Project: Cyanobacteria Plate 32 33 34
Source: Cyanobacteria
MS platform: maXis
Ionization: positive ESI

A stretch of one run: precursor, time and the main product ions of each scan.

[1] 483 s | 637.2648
peak_mz: 637.266,577.242,566.289,551.222,550.223,547.228,546.289,546.223,545.213,535.227,519.237,518.230,505.261,446.245
rel_int: 100,14,7,13,37,13,6,31,11,6,9,12,14,5

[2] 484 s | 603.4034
peak_mz: 579.249,551.283,548.243,547.234,530.231,524.245,519.238,502.235,501.224,500.214,487.211,475.210,460.225,446.246
rel_int: 8,8,27,100,13,7,9,28,14,7,17,53,10,8

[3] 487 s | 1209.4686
peak_mz: 607.247,606.241,605.239,604.227,603.221,529.219
rel_int: 12,36,100,8,16,4

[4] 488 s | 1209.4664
peak_mz: 607.246,606.243,605.239,604.224,603.223,546.219,530.233
rel_int: 10,38,100,17,28,3,3

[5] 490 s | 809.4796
peak_mz: 809.480,807.460,806.472,560.289,559.287,507.252,492.273,491.262,469.276,341.208,313.279,215.178,185.134,185.043
rel_int: 100,12,4,6,21,5,11,19,4,4,7,4,6,3

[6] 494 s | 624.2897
peak_mz: 624.289,622.029,605.276,559.234,551.263,550.256,549.247,533.253,531.239,521.252,515.244,503.244,477.228,476.221
rel_int: 100,36,16,29,33,34,18,12,26,13,12,19,17,13

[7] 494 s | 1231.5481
peak_mz: 626.276,625.289,624.290,623.286,610.273,609.269,605.269,591.263
rel_int: 3,10,49,100,17,67,6,7

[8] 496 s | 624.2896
peak_mz: 624.290,622.029,605.274,559.235,551.264,550.256,549.246,532.242,531.239,521.252,515.243,503.245,485.234,476.220
rel_int: 100,28,16,31,35,33,12,13,32,11,16,20,12,14

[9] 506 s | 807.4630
peak_mz: 807.463,607.437,559.283,557.272,543.294,507.251,505.242,492.265,491.259,339.191,313.273,307.227,213.167,149.135
rel_int: 100,13,14,8,7,11,11,14,31,12,7,11,6,6

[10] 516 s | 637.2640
peak_mz: 637.264,616.359,563.231,555.270,552.260,551.261,550.255,538.255,535.236,505.249,501.229,492.245,491.240,187.094
rel_int: 100,8,15,6,8,23,38,7,10,6,17,14,21,6

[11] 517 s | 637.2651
peak_mz: 637.264,564.230,563.227,552.262,551.258,550.258,535.231,519.237,506.263,505.261,501.227,493.248,492.246,491.243
rel_int: 100,5,8,6,30,59,7,6,4,4,10,4,11,23

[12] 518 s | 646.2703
peak_mz: 646.268,627.246,602.285,601.269,582.225,581.214,555.232,554.225,553.229,539.227,538.229,537.223,533.250,515.239
rel_int: 100,7,12,10,6,26,7,7,8,10,21,55,11,10
